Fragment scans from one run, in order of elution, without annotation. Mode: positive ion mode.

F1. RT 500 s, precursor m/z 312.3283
97.054	3
109.099	3
143.108	3
145.105	3
149.058	3
169.103	4
219.206	2
253.107	2
275.259	3
293.116	3
293.190	3
293.213	4
293.280	4
312.326	100

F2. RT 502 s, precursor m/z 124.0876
83.062	14
124.085	100

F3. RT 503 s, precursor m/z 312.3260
111.085	5
127.090	8
135.118	2
137.131	8
139.116	9
169.123	11
175.120	8
179.151	11
195.139	7
214.176	4
293.204	7
294.223	5
296.208	6
312.324	100

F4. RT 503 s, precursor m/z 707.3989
214.151	3
233.169	4
337.100	16
338.113	5
365.133	7
366.142	5
449.217	4
577.218	3
577.262	4
633.312	4
651.324	5
653.339	4
705.484	5
707.395	100

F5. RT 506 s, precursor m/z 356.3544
93.069	82
95.894	67
97.049	61
107.086	72
109.105	76
118.040	58
181.191	77
191.104	66
241.203	34
265.251	22
304.309	68
338.349	100
338.831	47
354.323	49

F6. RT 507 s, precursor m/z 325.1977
153.106	5
181.120	6
189.099	4
193.155	7
219.273	2
255.156	6
256.251	6
266.148	9
303.295	4
307.275	6
323.308	5
323.365	9
325.194	100

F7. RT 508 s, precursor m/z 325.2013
107.085	9
111.123	5
113.093	6
125.130	5
157.094	6
167.173	6
185.119	3
212.078	8
247.238	6
263.271	8
323.277	7
323.322	8
325.201	100

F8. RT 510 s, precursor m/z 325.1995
100.107	1
114.064	2
121.074	5
157.100	2
205.117	3
213.168	2
233.195	5
254.164	2
255.203	4
288.176	4
307.146	3
323.282	8
325.197	100

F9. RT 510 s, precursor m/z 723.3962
259.197	7
337.108	12
337.152	7
398.299	9
412.338	8
426.308	7
611.272	13
612.283	13
667.267	8
667.320	13
669.331	9
720.478	12
721.419	9
723.388	100

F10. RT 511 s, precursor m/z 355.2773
221.952	7
222.056	12
277.289	12
279.310	16
280.271	9
336.285	10
353.207	12
353.295	10
353.365	15
355.282	100

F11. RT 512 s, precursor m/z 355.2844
109.067	8
173.130	12
213.135	11
257.181	6
275.179	13
297.085	4
353.223	7
353.275	5
353.361	19
355.282	100

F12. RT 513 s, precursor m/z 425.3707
95.049	45
121.101	40
137.138	23
161.134	27
163.133	27
180.989	100
200.093	23
205.189	35
215.178	24
233.202	27
273.280	25
275.239	26
423.303	38
423.375	76

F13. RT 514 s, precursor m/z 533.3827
169.102	14
251.173	8
251.205	9
253.149	8
253.189	8
277.208	16
277.235	8
313.260	9
323.293	9
325.212	12
393.356	9
515.458	10
531.421	13
533.377	100

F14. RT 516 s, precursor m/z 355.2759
172.112	17
202.131	9
236.093	9
255.203	8
277.201	12
337.267	17
337.345	24
339.255	12
353.259	6
353.305	12
353.356	9
355.280	100

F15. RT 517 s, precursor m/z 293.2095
110.078	40
150.871	37
151.122	42
163.120	58
171.120	51
179.141	52
182.925	19
223.126	72
233.052	28
237.150	100
259.194	49
277.217	69
279.236	22

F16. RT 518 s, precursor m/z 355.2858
139.108	12
163.136	12
197.177	8
201.077	12
211.204	11
222.065	8
268.170	11
284.141	5
285.276	18
336.289	14
355.283	100

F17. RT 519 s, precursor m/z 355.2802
95.082	9
97.094	7
155.177	10
176.094	10
222.054	9
295.267	7
314.318	7
337.209	7
340.052	8
352.356	9
353.264	7
353.314	12
353.376	7
355.281	100

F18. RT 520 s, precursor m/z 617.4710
172.119	10
199.145	10
269.210	11
277.221	10
294.204	11
319.229	12
321.236	15
335.226	11
335.257	13
513.383	10
615.378	15
615.444	28
615.492	30
617.474	100

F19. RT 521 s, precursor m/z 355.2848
254.238	47
271.148	46
284.284	62
286.302	33
313.283	100
314.299	36
318.187	56
335.310	41
353.087	37
353.321	76
353.361	77

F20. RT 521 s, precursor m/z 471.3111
83.083	7
139.140	7
155.106	9
175.033	9
213.145	13
215.109	12
218.133	7
276.230	8
297.260	7
305.267	8
311.272	9
469.328	7
469.380	16
471.310	100

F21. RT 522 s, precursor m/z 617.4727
166.121	7
189.141	8
209.099	8
321.251	8
334.240	8
335.181	10
335.207	20
335.231	13
337.242	8
361.202	8
597.480	10
615.434	14
615.467	14
617.476	100

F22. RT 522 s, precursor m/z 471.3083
125.102	50
152.149	52
162.144	70
185.179	55
213.129	61
261.125	46
266.146	63
297.291	100
383.970	62
407.305	48
418.383	48
426.344	50
453.458	84
469.393	77

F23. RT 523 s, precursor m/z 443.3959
95.088	67
96.087	53
109.101	60
167.131	58
175.150	57
177.086	68
199.152	57
207.137	69
360.296	65
397.368	75
417.384	60
425.365	65
425.389	100
428.365	84

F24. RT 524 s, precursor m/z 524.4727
111.119	12
224.200	99
225.204	20
242.211	100
243.173	11
243.216	12
244.213	9
260.197	21
260.222	36
261.213	13
506.450	38
507.459	18
522.420	8
524.468	53

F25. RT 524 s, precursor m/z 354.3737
97.098	37
149.113	33
223.052	28
272.245	30
284.253	27
352.347	100

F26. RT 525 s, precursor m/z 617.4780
107.079	11
135.081	14
171.124	11
187.153	11
320.315	14
337.266	12
357.277	11
397.314	11
501.408	13
599.500	11
600.542	13
615.420	16
615.462	36
617.479	100

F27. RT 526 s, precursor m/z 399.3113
101.053	12
145.102	8
169.113	14
182.100	12
243.180	11
251.244	10
303.273	13
339.324	12
339.353	11
340.218	10
382.280	8
384.166	12
397.273	10
399.308	100

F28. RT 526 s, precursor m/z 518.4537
124.114	16
218.142	16
233.114	46
234.118	22
235.125	40
236.209	17
264.203	12
402.352	25
402.383	39
420.330	17
420.372	28
420.404	16
516.363	12
518.456	100

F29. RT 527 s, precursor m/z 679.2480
260.209	8
323.226	9
337.039	8
337.103	47
365.136	100
365.392	8
366.145	25
423.351	10
527.253	9
567.394	8
663.445	9
676.538	22
677.505	12
677.551	13

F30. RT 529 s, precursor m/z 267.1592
98.988	100
123.105	91
181.166	80
249.185	59
251.191	37

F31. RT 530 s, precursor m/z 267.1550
190.132	17
209.124	11
249.138	23
265.233	10
267.157	100

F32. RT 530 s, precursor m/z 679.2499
243.097	10
295.223	9
337.050	9
337.098	67
338.102	44
364.238	10
365.139	100
366.126	18
366.167	12
399.214	11
533.375	11
676.522	21
677.361	9
677.443	13

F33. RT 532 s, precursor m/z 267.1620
97.103	11
125.060	9
139.081	10
227.037	10
251.210	13
267.158	100

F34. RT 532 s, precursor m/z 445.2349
135.070	38
167.113	31
178.101	36
180.077	37
189.121	33
197.164	31
202.156	31
203.158	35
313.266	32
389.172	42
393.337	31
442.410	43
443.324	100
443.376	52

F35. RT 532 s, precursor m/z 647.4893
224.205	8
273.185	8
335.226	19
337.107	66
339.292	9
365.269	10
391.241	12
617.390	8
631.492	9
644.521	11
645.385	8
645.477	15
645.514	11
647.488	100

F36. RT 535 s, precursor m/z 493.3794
98.055	26
155.110	31
182.158	20
213.148	100
214.146	22
228.187	22
263.226	42
279.184	21
287.185	26
323.291	30
361.232	20
475.382	19
491.318	24
491.382	42

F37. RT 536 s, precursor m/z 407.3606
95.074	17
99.048	16
133.103	16
163.140	16
177.170	14
203.182	37
204.159	14
217.199	19
218.163	18
229.170	18
298.263	20
377.333	15
405.308	18
407.361	100

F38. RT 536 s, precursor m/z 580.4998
170.119	11
171.114	10
195.139	15
240.198	100
286.249	10
298.243	61
316.254	11
323.291	39
324.308	18
423.355	17
561.459	15
577.442	12
578.457	15
580.493	85

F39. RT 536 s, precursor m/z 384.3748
94.075	45
95.088	59
121.109	41
139.111	40
171.134	40
173.117	49
181.174	43
182.160	37
225.158	37
261.262	38
357.387	38
366.337	65
366.360	100
368.356	47

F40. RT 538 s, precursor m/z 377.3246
123.114	10
149.018	8
221.081	14
226.118	11
237.170	9
239.184	10
251.164	10
252.191	26
283.239	15
296.238	12
297.257	9
360.344	7
375.254	12
377.323	100

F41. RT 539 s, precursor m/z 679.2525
272.198	7
337.015	7
337.106	51
338.074	8
365.076	14
365.138	100
366.136	34
383.137	7
607.380	6
676.508	13
676.601	7
677.369	7
677.469	6
677.547	8

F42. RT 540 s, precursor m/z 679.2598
243.101	6
258.213	4
327.234	4
337.105	41
338.104	6
365.136	100
366.127	14
675.525	8
676.559	5
677.511	5
677.559	8

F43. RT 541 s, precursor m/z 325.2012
151.147	5
212.934	4
237.180	4
289.250	3
307.229	4
323.178	4
323.200	3
325.198	100

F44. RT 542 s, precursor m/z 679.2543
189.124	4
207.100	4
243.093	6
300.243	4
337.096	29
338.116	7
339.112	5
365.084	12
365.135	100
366.102	13
366.133	26
507.362	4
676.524	8
677.507	13

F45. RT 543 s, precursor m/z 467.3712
121.102	14
173.094	19
185.127	13
191.164	17
202.190	13
230.198	13
277.232	13
295.247	14
363.305	14
449.404	16
464.390	24
465.354	20
465.489	18
467.366	100

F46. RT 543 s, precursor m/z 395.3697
85.092	53
139.151	58
145.084	58
147.117	100
159.121	91
161.137	47
169.113	61
185.140	47
187.142	48
189.171	78
193.176	54
377.305	64
393.291	48
393.366	76

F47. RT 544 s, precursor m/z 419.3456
95.074	18
137.100	20
153.058	67
154.115	16
155.129	16
162.980	15
197.148	16
221.207	15
223.179	17
229.134	11
255.221	18
402.275	10
417.328	11
419.345	100

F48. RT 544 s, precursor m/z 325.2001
109.101	11
151.094	13
155.013	12
180.094	11
183.113	15
209.164	12
234.098	7
265.250	11
280.223	7
307.198	12
323.183	12
323.265	10
323.321	7
325.199	100

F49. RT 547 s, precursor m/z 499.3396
195.122	16
215.104	39
220.178	9
239.108	15
277.216	18
301.285	11
314.141	17
329.219	11
357.260	11
377.287	9
430.370	10
484.377	15
497.328	12
499.342	100

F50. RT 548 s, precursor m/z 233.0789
86.062	8
113.073	7
195.827	10
215.084	10
233.077	100

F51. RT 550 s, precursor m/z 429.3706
149.086	15
165.087	65
175.123	24
199.135	22
205.128	27
213.139	24
219.136	17
291.316	17
323.292	17
382.350	19
411.358	22
427.287	22
427.359	17
429.366	100

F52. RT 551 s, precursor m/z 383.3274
85.097	14
97.096	33
111.122	14
163.120	15
174.136	17
178.174	14
207.205	17
247.234	32
327.004	17
338.333	18
381.127	14
381.304	17
381.338	16
383.326	100

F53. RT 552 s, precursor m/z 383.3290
123.058	11
161.095	10
163.147	13
171.137	13
239.212	11
247.234	29
312.177	12
325.077	10
329.251	12
345.237	11
366.356	11
381.133	27
383.329	100

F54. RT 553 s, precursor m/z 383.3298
139.134	54
171.107	58
175.119	100
191.173	43
198.133	22
205.193	38
217.189	27
253.245	49
273.250	37
297.251	38
338.332	42
381.129	52
381.287	50
381.354	80

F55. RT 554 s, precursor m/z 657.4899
173.112	27
179.086	26
193.101	30
228.118	22
233.183	22
239.268	22
319.244	27
320.236	23
353.216	24
421.697	23
431.304	24
579.395	29
654.544	49
655.495	100

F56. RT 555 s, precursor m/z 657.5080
93.070	6
132.102	7
227.135	5
280.251	5
297.295	6
308.254	6
319.185	5
363.330	6
371.227	5
550.487	5
655.369	6
655.471	18
655.529	11
657.505	100

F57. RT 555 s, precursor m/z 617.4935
95.058	24
95.091	50
109.104	29
162.138	34
261.214	30
309.165	26
323.297	100
337.041	24
337.275	39
345.318	26
501.384	24
599.516	42
615.471	35
615.505	39

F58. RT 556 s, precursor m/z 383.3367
97.106	4
135.120	12
175.113	7
185.147	11
202.117	7
241.144	11
315.322	5
327.272	6
342.285	9
363.274	5
367.369	5
381.135	11
383.332	100

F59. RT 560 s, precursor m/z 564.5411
109.106	13
128.108	17
233.175	12
265.250	22
282.272	41
529.473	14
530.519	12
546.530	57
546.581	13
547.509	13
548.539	13
561.473	13
562.476	15
564.538	100

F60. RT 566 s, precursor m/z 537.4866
81.069	16
119.091	11
175.106	10
175.142	11
189.159	10
245.138	10
250.262	19
257.267	11
262.250	16
279.155	10
337.102	10
347.268	10
518.488	10
537.483	100

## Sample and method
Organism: Homo sapiens
Mass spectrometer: maXis
This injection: treatment: decomposition of donor body outdoors; clinical group: deceased; method: reverse phase C18, positive ESI, maXis II; extract: 80% methanol; material: skin swab
Project: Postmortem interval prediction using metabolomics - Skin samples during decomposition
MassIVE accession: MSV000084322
